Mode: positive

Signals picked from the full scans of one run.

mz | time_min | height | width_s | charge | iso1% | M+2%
598.282 | 2.82 | 5.8e3 | 2 | 3 | 97 | -
885.924 | 2.82 | 4.5e3 | 2 | 2 | 98 | -
593.311 | 2.83 | 7.0e3 | 3 | 2 | 54 | -
519.782 | 2.83 | 5.9e3 | 3 | 2 | 60 | -
554.301 | 2.83 | 5.6e3 | 2 | 3 | 90 | -
459.278 | 2.83 | 4.2e3 | 3 | - | - | -
481.261 | 2.84 | 1.7e4 | 2 | 1 | 20 | -
670.321 | 2.84 | 6.9e3 | 3 | 2 | 68 | -
451.991 | 2.85 | 8.4e3 | 3 | - | - | -
601.983 | 2.85 | 7.4e3 | 2 | 3 | 100 | -
451.738 | 2.85 | 7.1e3 | 2 | 2 | 51 | -
257.164 | 2.85 | 5.3e3 | 3 | - | - | -
539.786 | 2.85 | 4.7e3 | 3 | 2 | 51 | -
645.318 | 2.85 | 4.4e3 | 2 | 2 | 58 | -
565.604 | 2.87 | 2.5e4 | 2 | 3 | 81 | -
554.264 | 2.87 | 8.1e3 | 2 | 3 | 84 | -
500.191 | 2.87 | 7.0e3 | 2 | 2 | 44 | -
594.612 | 2.87 | 5.6e3 | 2 | 3 | 93 | -
730.077 | 2.87 | 5.1e3 | 3 | 3 | 133 | -
481.215 | 2.87 | 4.2e3 | 2 | 2 | 50 | -
625.662 | 2.87 | 2.7e4 | 2 | 3 | 119 | -
470.251 | 2.87 | 1.1e4 | 3 | - | - | -
552.783 | 2.87 | 1.1e4 | 2 | - | - | -
552.533 | 2.87 | 8.4e3 | 2 | 2 | 91 | -
638.311 | 2.87 | 6.4e3 | 2 | 3 | 87 | -
961.421 | 2.87 | 5.7e3 | 2 | 1 | 47 | -
937.986 | 2.87 | 4.7e3 | 2 | 2 | 91 | -
523.932 | 2.88 | 3.3e4 | 2 | 3 | 97 | -
393.953 | 2.88 | 8.4e3 | 2 | - | - | -
785.390 | 2.88 | 8.1e3 | 3 | 2 | 92 | -
478.986 | 2.88 | 5.5e3 | 3 | 2 | 61 | -
479.237 | 2.88 | 5.5e3 | 2 | - | - | -
402.941 | 2.88 | 5.3e3 | 2 | - | - | -
402.687 | 2.88 | 5.2e3 | 3 | 2 | 53 | -
519.299 | 2.88 | 5.2e3 | 3 | 3 | 99 | -
536.583 | 2.88 | 5.0e3 | 2 | 3 | 98 | -
474.909 | 2.88 | 4.5e3 | 3 | 3 | 128 | -
520.801 | 2.89 | 1.1e4 | 3 | 2 | 58 | -
516.311 | 2.89 | 7.6e3 | 2 | 1 | 25 | -
681.379 | 2.90 | 5.5e3 | 3 | 2 | 73 | -
407.456 | 2.91 | 7.4e3 | 3 | 2 | 45 | -
407.705 | 2.91 | 6.2e3 | 3 | 2 | 27 | -
542.939 | 2.91 | 4.6e3 | 2 | 3 | 94 | -
520.332 | 2.91 | 1.9e4 | 2 | - | - | -
525.288 | 2.91 | 9.4e3 | 2 | - | - | -
542.289 | 2.92 | 5.2e3 | 4 | 2 | 33 | -
462.741 | 2.92 | 4.8e3 | 2 | 2 | 52 | -
542.039 | 2.92 | 4.7e3 | 3 | 2 | 71 | -
624.819 | 2.92 | 3.9e3 | 2 | 2 | 72 | -
572.813 | 2.93 | 3.3e4 | 2 | 2 | 52 | -
591.788 | 2.93 | 1.1e4 | 2 | 2 | 69 | -
583.803 | 2.93 | 9.8e3 | 3 | 2 | 53 | -
394.860 | 2.93 | 9.0e3 | 3 | 3 | 54 | -
331.650 | 2.93 | 6.8e3 | 2 | 2 | 38 | -
471.010 | 2.93 | 5.0e3 | 3 | 2 | 60 | -
471.259 | 2.93 | 7.2e3 | 2 | - | - | -
409.204 | 2.93 | 3.9e3 | 3 | 2 | 42 | -
541.287 | 2.94 | 1.0e4 | 2 | 2 | 59 | -
798.423 | 2.94 | 6.9e3 | 3 | 2 | 92 | -
564.319 | 2.94 | 5.2e3 | 2 | 2 | 57 | -
239.966 | 2.94 | 9.1e3 | 18 | - | - | -
591.279 | 2.94 | 5.9e3 | 3 | - | - | -
465.237 | 2.94 | 4.8e3 | 3 | - | - | -
671.810 | 2.95 | 1.9e4 | 2 | 2 | 73 | -
460.858 | 2.95 | 7.9e3 | 2 | 3 | 68 | -
599.838 | 2.95 | 6.5e3 | 2 | - | - | -
345.896 | 2.95 | 4.6e3 | 3 | - | - | -
690.784 | 2.96 | 4.5e3 | 2 | 2 | 67 | -
505.526 | 2.96 | 4.6e3 | 3 | 2 | 55 | -
505.774 | 2.97 | 4.6e3 | 3 | - | - | -
564.358 | 2.97 | 1.2e4 | 2 | 1 | 24 | -
197.003 | 2.97 | 4.5e3 | 3 | - | - | -
569.311 | 2.98 | 6.8e3 | 2 | - | - | -
360.212 | 2.98 | 5.9e3 | 3 | 1 | 22 | -
459.518 | 2.98 | 5.8e3 | 3 | 2 | 29 | -
522.202 | 2.98 | 5.7e3 | 3 | 2 | 49 | -
612.340 | 2.99 | 8.8e3 | 2 | - | - | -
374.227 | 2.99 | 8.4e3 | 2 | 1 | 16 | -
459.266 | 2.99 | 6.6e3 | 2 | 2 | 54 | -
498.022 | 2.99 | 4.0e3 | 3 | - | - | -
535.607 | 3.00 | 8.2e3 | 2 | 3 | 89 | -
612.019 | 3.00 | 5.0e3 | 3 | - | - | -
405.526 | 3.00 | 4.1e3 | 2 | - | - | -
802.903 | 3.00 | 4.0e3 | 2 | 2 | 94 | -
666.348 | 3.00 | 8.7e3 | 3 | - | - | -
666.543 | 3.00 | 8.0e3 | 2 | - | - | -
666.743 | 3.00 | 4.7e3 | 4 | - | - | -
666.143 | 3.00 | 4.5e3 | 3 | 1 | 45 | -
183.185 | 3.01 | 1.8e4 | 3 | 1 | 13 | -
272.933 | 3.01 | 8.6e3 | 17 | - | - | -
215.923 | 3.02 | 3.3e4 | 1 | - | - | -
198.941 | 3.02 | 1.6e4 | 1 | - | - | -
120.081 | 3.02 | 8.1e3 | 2 | - | - | -
280.098 | 3.02 | 7.2e3 | 2 | - | - | -
101.950 | 3.02 | 6.5e3 | 1 | - | - | -
608.785 | 3.02 | 5.9e3 | 2 | - | - | -
100.113 | 3.02 | 5.4e3 | 2 | - | - | -
508.026 | 3.02 | 1.3e4 | 3 | - | - | -
239.966 | 3.02 | 9.3e3 | 10 | - | - | -
507.774 | 3.03 | 1.1e4 | 3 | 2 | 75 | -
676.696 | 3.03 | 5.3e3 | 3 | 3 | 131 | -
608.384 | 3.03 | 8.2e3 | 2 | 1 | 31 | -
783.849 | 3.03 | 7.2e3 | 3 | 2 | 78 | -
274.137 | 3.04 | 4.2e3 | 2 | 2 | 39 | -
257.975 | 3.05 | 7.1e3 | 4 | - | - | -
520.269 | 3.06 | 1.7e4 | 2 | 3 | 68 | -
360.214 | 3.06 | 7.5e3 | 3 | 1 | 20 | -
695.822 | 3.06 | 4.0e3 | 2 | 2 | 53 | -
540.040 | 3.07 | 6.2e3 | 3 | - | - | -
779.888 | 3.07 | 5.3e3 | 3 | 2 | 94 | -
539.790 | 3.07 | 4.8e3 | 3 | 2 | 83 | -
725.043 | 3.07 | 4.0e3 | 3 | 3 | 164 | -
678.844 | 3.08 | 1.2e4 | 2 | 2 | 69 | -
515.418 | 3.08 | 9.5e3 | 3 | - | - | -
635.327 | 3.08 | 8.6e3 | 3 | 2 | 60 | -
690.343 | 3.08 | 7.4e3 | 2 | 1 | 37 | -
364.647 | 3.08 | 4.2e3 | 3 | 2 | 45 | -
465.551 | 3.08 | 3.8e3 | 3 | 3 | 83 | -
258.215 | 3.08 | 1.7e4 | 3 | 2 | 35 | -
491.939 | 3.08 | 3.8e3 | 2 | - | - | -
481.234 | 3.09 | 5.3e3 | 3 | 3 | 73 | -
471.001 | 3.09 | 2.1e4 | 3 | - | - | -
470.750 | 3.09 | 2.0e4 | 2 | 2 | 61 | -
556.989 | 3.09 | 1.7e4 | 2 | 3 | 87 | -
466.496 | 3.09 | 6.9e3 | 3 | - | - | -
639.978 | 3.09 | 6.9e3 | 2 | 3 | 111 | -
542.792 | 3.09 | 6.7e3 | 3 | 2 | 60 | -
466.246 | 3.09 | 6.0e3 | 3 | 2 | 69 | -
940.985 | 3.09 | 5.8e3 | 3 | 2 | 61 | -
480.486 | 3.09 | 5.8e3 | 3 | - | - | -
491.256 | 3.09 | 5.1e3 | 3 | 3 | 85 | -
480.235 | 3.09 | 5.1e3 | 3 | 2 | 81 | -
471.500 | 3.09 | 4.9e3 | 3 | - | - | -
652.411 | 3.09 | 4.7e3 | 2 | - | - | -
834.979 | 3.09 | 4.6e3 | 3 | 2 | 86 | -
606.818 | 3.09 | 4.4e3 | 2 | 2 | 80 | -
543.292 | 3.10 | 4.1e3 | 3 | 2 | 37 | -
569.640 | 3.10 | 3.9e3 | 3 | 3 | 92 | -
215.092 | 3.10 | 4.7e3 | 30 | - | - | -
505.591 | 3.11 | 1.6e4 | 2 | 3 | 83 | -
757.882 | 3.11 | 6.9e3 | 3 | 1 | 37 | -
486.582 | 3.11 | 4.0e3 | 2 | 3 | 86 | -
243.206 | 3.12 | 2.5e4 | 3 | 1 | 14 | -
548.051 | 3.12 | 4.8e3 | 3 | - | - | -
725.710 | 3.12 | 4.3e3 | 6 | - | - | -
940.505 | 3.12 | 5.1e3 | 2 | 1 | 58 | 19
506.267 | 3.13 | 2.3e4 | 2 | 2 | 58 | -
506.518 | 3.13 | 2.3e4 | 3 | - | - | -
674.685 | 3.13 | 1.2e4 | 3 | 3 | 111 | -
489.732 | 3.13 | 7.1e3 | 3 | 2 | 58 | -
507.019 | 3.13 | 6.5e3 | 3 | - | - | -
422.551 | 3.13 | 6.2e3 | 2 | 3 | 66 | -
326.826 | 3.13 | 6.2e3 | 3 | 3 | 54 | -
633.317 | 3.13 | 5.2e3 | 3 | 2 | 73 | -
118.122 | 3.13 | 5.2e3 | 3 | - | - | -
734.384 | 3.13 | 4.0e3 | 3 | - | - | -
655.887 | 3.13 | 4.0e3 | 3 | 2 | 79 | -
734.875 | 3.14 | 4.6e3 | 3 | - | - | -
273.166 | 3.14 | 1.6e4 | 3 | 1 | 13 | -
713.422 | 3.15 | 1.1e4 | 2 | - | - | -
713.686 | 3.15 | 1.1e4 | 3 | 3 | 121 | -
229.139 | 3.15 | 1.1e4 | 5 | 1 | 12 | -
559.343 | 3.15 | 4.2e3 | 2 | - | - | -
357.213 | 3.15 | 3.8e3 | 3 | 2 | 44 | -
239.088 | 3.16 | 1.9e4 | 3 | 1 | 10 | -
217.107 | 3.16 | 6.2e3 | 3 | - | - | -
622.124 | 3.16 | 4.1e3 | 3 | - | - | -
840.446 | 3.16 | 6.8e3 | 2 | 1 | 43 | 13
439.698 | 3.16 | 6.0e3 | 2 | 2 | 38 | -
521.018 | 3.16 | 5.1e3 | 3 | - | - | -
520.769 | 3.16 | 3.9e3 | 3 | 2 | 71 | -
358.713 | 3.17 | 8.8e3 | 2 | 2 | 37 | -
383.167 | 3.17 | 4.4e3 | 3 | - | - | -
182.435 | 3.17 | 1.4e4 | 2 | - | - | -
394.199 | 3.17 | 4.2e3 | 3 | - | - | -
534.547 | 3.21 | 1.2e4 | 3 | - | - | -
257.975 | 3.21 | 7.5e3 | 43 | - | - | -
712.060 | 3.21 | 5.8e3 | 2 | 3 | 118 | -
534.300 | 3.22 | 9.6e3 | 2 | 2 | 82 | -
682.855 | 3.22 | 8.0e3 | 3 | 2 | 41 | -
682.602 | 3.22 | 5.9e3 | 2 | 2 | 116 | -
546.484 | 3.22 | 4.9e3 | 2 | - | - | -
535.050 | 3.22 | 3.9e3 | 3 | - | - | -
546.686 | 3.22 | 3.8e3 | 3 | - | - | -
581.643 | 3.22 | 2.2e4 | 2 | 3 | 99 | -
676.861 | 3.22 | 4.4e3 | 3 | 2 | 89 | -
576.320 | 3.24 | 1.1e4 | 3 | 2 | 35 | -
576.070 | 3.24 | 9.5e3 | 3 | 2 | 81 | -
431.706 | 3.24 | 6.4e3 | 3 | 2 | 47 | -
645.594 | 3.25 | 5.9e3 | 2 | - | - | -
645.344 | 3.25 | 5.1e3 | 3 | 2 | 88 | -
339.046 | 3.26 | 8.1e3 | 3 | 1 | 18 | 10
450.040 | 3.26 | 5.9e3 | 3 | - | - | -
215.050 | 3.26 | 5.3e3 | 2 | - | - | -
622.347 | 3.26 | 2.0e4 | 2 | 2 | 64 | -
633.337 | 3.26 | 8.1e3 | 3 | 2 | 56 | -
641.322 | 3.26 | 7.0e3 | 2 | 2 | 67 | -
427.883 | 3.26 | 5.9e3 | 2 | 3 | 65 | -
259.203 | 3.27 | 1.1e4 | 3 | 1 | 13 | -
682.341 | 3.27 | 5.2e3 | 3 | 2 | 78 | -
553.779 | 3.28 | 1.1e4 | 3 | - | - | -
553.531 | 3.28 | 1.0e4 | 3 | 2 | 86 | -
406.048 | 3.28 | 4.5e3 | 3 | - | - | -
203.063 | 3.29 | 7.9e3 | 4 | - | - | -
737.702 | 3.29 | 7.3e3 | 3 | 3 | 111 | -
631.341 | 3.30 | 4.0e3 | 2 | - | - | -
315.077 | 3.30 | 3.8e3 | 3 | - | - | -
299.109 | 3.31 | 3.0e4 | 3 | 1 | 12 | -
717.710 | 3.31 | 1.3e4 | 2 | 3 | 109 | -
538.787 | 3.31 | 1.0e4 | 3 | - | - | -
538.536 | 3.31 | 7.9e3 | 3 | 2 | 85 | -
584.817 | 3.31 | 4.9e3 | 3 | - | - | -
748.876 | 3.31 | 4.4e3 | 3 | 2 | 72 | -
584.568 | 3.31 | 4.1e3 | 2 | 2 | 85 | -
870.011 | 3.32 | 4.2e3 | 3 | - | - | -
185.114 | 3.33 | 1.9e4 | 3 | - | - | -
846.569 | 3.33 | 5.8e3 | 4 | - | - | -
247.083 | 3.33 | 5.1e3 | 3 | - | - | -
869.812 | 3.33 | 5.0e3 | 3 | - | - | -
575.989 | 3.33 | 4.8e3 | 3 | 3 | 102 | -
772.783 | 3.33 | 4.4e3 | 4 | - | - | -
869.608 | 3.33 | 4.2e3 | 3 | 1 | 38 | -
944.066 | 3.33 | 3.8e3 | 5 | - | - | -
705.388 | 3.33 | 2.8e4 | 6 | - | - | -
846.368 | 3.33 | 1.5e4 | 4 | - | - | -
705.560 | 3.33 | 1.2e4 | 3 | - | - | -
830.673 | 3.33 | 6.1e3 | 5 | - | - | -
849.859 | 3.33 | 5.0e3 | 2 | - | - | -
574.303 | 3.33 | 4.9e3 | 3 | 2 | 43 | -
499.271 | 3.33 | 4.6e3 | 2 | - | - | -
772.604 | 3.33 | 4.5e3 | 3 | - | - | -
574.054 | 3.33 | 4.0e3 | 2 | 2 | 83 | -
705.729 | 3.33 | 4.0e3 | 2 | - | - | -
651.058 | 3.34 | 2.1e4 | 5 | - | - | -
846.270 | 3.34 | 2.1e4 | 5 | - | - | -
939.848 | 3.34 | 1.9e4 | 4 | - | - | -
939.738 | 3.34 | 1.5e4 | 4 | 3 | 116 | -
651.206 | 3.34 | 1.4e4 | 4 | - | - | -
940.183 | 3.34 | 1.2e4 | 5 | - | - | -
611.975 | 3.34 | 1.1e4 | 2 | 3 | 83 | -
939.623 | 3.34 | 9.3e3 | 3 | 3 | 223 | -
665.015 | 3.34 | 9.0e3 | 3 | 3 | 96 | -
766.704 | 3.34 | 6.3e3 | 4 | - | - | -
830.509 | 3.34 | 6.3e3 | 3 | - | - | -
651.359 | 3.34 | 5.7e3 | 4 | - | - | -
849.962 | 3.34 | 5.7e3 | 5 | - | - | -
712.076 | 3.34 | 5.6e3 | 2 | - | - | -
766.852 | 3.34 | 4.9e3 | 3 | - | - | -
939.518 | 3.34 | 4.3e3 | 3 | 1 | 70 | -
712.226 | 3.34 | 4.2e3 | 4 | - | - | -
767.015 | 3.34 | 4.1e3 | 4 | - | - | -
499.019 | 3.34 | 3.9e3 | 3 | 2 | 68 | -
665.021 | 3.34 | 7.8e3 | 3 | 3 | 111 | -
944.179 | 3.34 | 5.2e3 | 4 | - | - | -
715.510 | 3.35 | 8.0e3 | 3 | 3 | 72 | -
762.379 | 3.35 | 6.5e3 | 3 | 2 | 75 | -
715.343 | 3.35 | 6.1e3 | 3 | 3 | 116 | -
858.811 | 3.35 | 6.1e3 | 2 | - | - | -
240.150 | 3.35 | 1.4e4 | 2 | - | - | -
858.409 | 3.35 | 9.2e3 | 3 | - | - | -
858.612 | 3.35 | 8.0e3 | 3 | - | - | -
858.209 | 3.35 | 7.4e3 | 3 | 1 | 34 | -
257.979 | 3.35 | 6.8e3 | 3 | - | - | -
240.146 | 3.36 | 1.3e4 | 3 | - | - | -
840.387 | 3.36 | 6.5e3 | 3 | - | - | -
840.584 | 3.36 | 5.1e3 | 3 | - | - | -
832.797 | 3.36 | 2.6e4 | 3 | - | - | -
832.596 | 3.36 | 2.3e4 | 3 | 1 | 22 | -
832.997 | 3.36 | 2.2e4 | 3 | - | - | -
694.165 | 3.36 | 1.7e4 | 3 | - | - | -
833.199 | 3.36 | 1.4e4 | 3 | - | - | -
694.000 | 3.36 | 1.3e4 | 3 | 3 | 120 | -
832.397 | 3.36 | 1.1e4 | 3 | 1 | 80 | -
536.280 | 3.36 | 9.4e3 | 3 | 2 | 62 | -
840.186 | 3.36 | 5.0e3 | 3 | - | - | -
700.490 | 3.36 | 4.1e3 | 2 | 3 | 71 | -
694.171 | 3.37 | 1.5e4 | 3 | 3 | 68 | -
594.545 | 3.37 | 8.6e3 | 3 | 2 | 49 | -
693.831 | 3.37 | 6.3e3 | 2 | 1 | 49 | -
942.393 | 3.37 | 2.0e4 | 2 | 2 | 82 | -
594.295 | 3.37 | 6.6e3 | 3 | 2 | 106 | -
927.439 | 3.37 | 4.8e3 | 3 | 2 | 87 | -
641.247 | 3.38 | 8.0e3 | 3 | 3 | 92 | -
705.592 | 3.38 | 9.2e3 | 2 | - | - | -
587.829 | 3.38 | 3.9e3 | 3 | - | - | -
588.165 | 3.39 | 8.5e3 | 3 | - | - | -
705.799 | 3.39 | 5.4e3 | 3 | - | - | -
655.955 | 3.39 | 1.6e4 | 3 | - | - | -
587.996 | 3.39 | 7.6e3 | 3 | 3 | 72 | -
726.911 | 3.39 | 6.9e3 | 3 | - | - | -
588.329 | 3.39 | 5.0e3 | 3 | - | - | -
726.664 | 3.39 | 5.0e3 | 3 | 2 | 116 | -
663.744 | 3.39 | 4.3e3 | 3 | - | - | -
719.620 | 3.39 | 3.9e3 | 3 | 2 | 58 | -
819.690 | 3.40 | 1.7e4 | 2 | 2 | 61 | -
656.154 | 3.40 | 1.6e4 | 2 | - | - | -
656.357 | 3.40 | 1.0e4 | 2 | - | - | -
819.440 | 3.40 | 9.3e3 | 3 | 2 | 161 | -
655.756 | 3.40 | 8.4e3 | 3 | 1 | 26 | -
830.353 | 3.40 | 6.3e3 | 4 | - | - | -
755.145 | 3.40 | 5.5e3 | 3 | - | - | -
656.557 | 3.40 | 4.9e3 | 3 | - | - | -
922.617 | 3.40 | 4.5e3 | 3 | - | - | -
663.544 | 3.40 | 4.2e3 | 2 | - | - | -
922.504 | 3.41 | 4.7e3 | 4 | - | - | -
654.179 | 3.41 | 4.1e3 | 2 | - | - | -
613.088 | 3.42 | 5.0e3 | 3 | 2 | 47 | -
612.839 | 3.42 | 4.7e3 | 2 | 2 | 76 | -
203.063 | 3.43 | 8.7e3 | 3 | - | - | -
388.193 | 3.43 | 6.1e3 | 3 | 2 | 44 | -
812.975 | 3.43 | 4.7e3 | 3 | - | - | -
805.390 | 3.44 | 2.3e4 | 2 | 1 | 8 | -
805.587 | 3.44 | 2.0e4 | 2 | - | - | -
805.184 | 3.44 | 1.9e4 | 2 | 1 | 18 | -
805.786 | 3.44 | 1.2e4 | 3 | - | - | -
804.987 | 3.44 | 9.9e3 | 2 | 1 | 70 | -
812.780 | 3.44 | 4.5e3 | 2 | - | - | -
813.176 | 3.44 | 4.4e3 | 3 | - | - | -
759.398 | 3.45 | 4.2e3 | 3 | - | - | -
759.193 | 3.46 | 5.8e3 | 3 | - | - | -
758.990 | 3.46 | 4.6e3 | 2 | - | - | -
632.662 | 3.46 | 3.8e3 | 3 | 3 | 95 | -
185.022 | 3.46 | 6.9e3 | 44 | - | - | -
638.015 | 3.46 | 5.8e3 | 3 | 3 | 105 | -
760.659 | 3.47 | 2.0e4 | 2 | 2 | 49 | -
760.409 | 3.48 | 1.1e4 | 3 | 2 | 149 | -
563.119 | 3.48 | 8.5e3 | 2 | - | - | -
563.318 | 3.48 | 5.4e3 | 3 | - | - | -
469.433 | 3.48 | 4.6e3 | 2 | 3 | 48 | -
562.916 | 3.48 | 4.1e3 | 2 | - | - | -
720.790 | 3.48 | 3.8e3 | 2 | 2 | 68 | -
304.247 | 3.49 | 1.0e4 | 3 | 1 | 17 | -
844.014 | 3.49 | 7.3e3 | 2 | - | - | -
844.210 | 3.49 | 5.6e3 | 2 | - | - | -
703.514 | 3.49 | 5.6e3 | 2 | 3 | 64 | -
843.808 | 3.49 | 5.5e3 | 2 | 1 | 23 | -
703.344 | 3.49 | 4.7e3 | 2 | 2 | 78 | -
844.411 | 3.49 | 4.3e3 | 2 | - | - | -
611.075 | 3.49 | 7.6e3 | 2 | - | - | -
605.821 | 3.49 | 4.2e3 | 3 | 2 | 93 | -
813.428 | 3.50 | 2.2e4 | 3 | 3 | 137 | -
610.573 | 3.50 | 2.1e4 | 3 | - | - | -
610.324 | 3.50 | 1.4e4 | 3 | 2 | 107 | -
620.061 | 3.50 | 9.0e3 | 3 | - | - | -
606.072 | 3.50 | 6.3e3 | 3 | - | - | -
620.308 | 3.50 | 5.9e3 | 3 | - | - | -
826.076 | 3.50 | 4.6e3 | 3 | 3 | 130 | -
878.345 | 3.50 | 6.3e3 | 3 | 2 | 86 | -
619.814 | 3.50 | 5.4e3 | 3 | - | - | -
577.367 | 3.50 | 4.4e3 | 3 | 2 | 50 | -
98.984 | 3.51 | 5.0e3 | 3 | - | - | -
151.035 | 3.52 | 6.9e3 | 103 | - | - | -
100.112 | 3.52 | 4.2e3 | 2 | - | - | -
646.093 | 3.52 | 1.5e4 | 3 | - | - | -
645.842 | 3.52 | 9.6e3 | 3 | 2 | 119 | -
860.786 | 3.52 | 6.2e3 | 3 | 3 | 134 | -
646.598 | 3.52 | 5.6e3 | 3 | - | - | -
599.380 | 3.53 | 4.3e3 | 2 | - | - | -
763.433 | 3.54 | 5.7e3 | 2 | 2 | 96 | -
199.188 | 3.54 | 3.9e3 | 102 | - | - | -
193.131 | 3.54 | 1.1e4 | 3 | - | - | -
712.049 | 3.55 | 6.5e3 | 3 | 3 | 130 | -
621.394 | 3.55 | 4.5e3 | 2 | 2 | 61 | -
888.724 | 3.56 | 9.8e3 | 2 | - | - | -
174.184 | 3.56 | 5.0e3 | 3 | - | - | -
711.584 | 3.56 | 4.8e3 | 2 | - | - | -
679.174 | 3.56 | 2.3e4 | 3 | - | - | -
686.162 | 3.56 | 1.7e4 | 3 | - | - | -
857.449 | 3.56 | 1.5e4 | 2 | 2 | 59 | -
857.699 | 3.56 | 1.4e4 | 3 | 1 | 12 | -
686.564 | 3.56 | 1.1e4 | 3 | - | - | -
888.475 | 3.56 | 1.0e4 | 2 | 2 | 70 | -
711.183 | 3.56 | 1.0e4 | 3 | - | - | -
710.978 | 3.56 | 1.0e4 | 2 | - | - | -
685.963 | 3.56 | 9.2e3 | 2 | 1 | 39 | -
857.197 | 3.56 | 8.0e3 | 3 | 1 | 60 | -
711.386 | 3.56 | 7.6e3 | 3 | - | - | -
815.186 | 3.56 | 7.5e3 | 2 | 2 | 51 | -
853.705 | 3.56 | 6.5e3 | 3 | - | - | -
853.455 | 3.56 | 6.4e3 | 2 | 2 | 76 | -
686.762 | 3.56 | 6.3e3 | 2 | - | - | -
816.594 | 3.56 | 6.3e3 | 3 | - | - | -
710.786 | 3.56 | 6.2e3 | 2 | 1 | 35 | -
816.400 | 3.56 | 5.7e3 | 3 | - | - | -
787.169 | 3.56 | 5.5e3 | 3 | - | - | -
786.915 | 3.56 | 5.4e3 | 2 | 2 | 62 | -
888.224 | 3.56 | 5.0e3 | 3 | 1 | 83 | -
816.799 | 3.56 | 4.8e3 | 3 | - | - | -
683.168 | 3.56 | 4.4e3 | 3 | - | - | -
733.637 | 3.56 | 4.4e3 | 3 | 2 | 49 | -
867.184 | 3.56 | 4.1e3 | 3 | - | - | -
814.936 | 3.56 | 4.0e3 | 2 | 2 | 153 | -
686.363 | 3.57 | 1.5e4 | 3 | - | - | -
272.933 | 3.57 | 9.9e3 | 32 | - | - | -
679.371 | 3.57 | 9.0e3 | 3 | - | - | -
571.972 | 3.57 | 5.1e3 | 2 | 3 | 70 | -
779.734 | 3.57 | 7.7e3 | 3 | - | - | -
780.072 | 3.58 | 4.4e3 | 3 | - | - | -
970.423 | 3.60 | 5.9e3 | 3 | 2 | 97 | -
665.417 | 3.60 | 4.6e3 | 3 | 2 | 65 | -
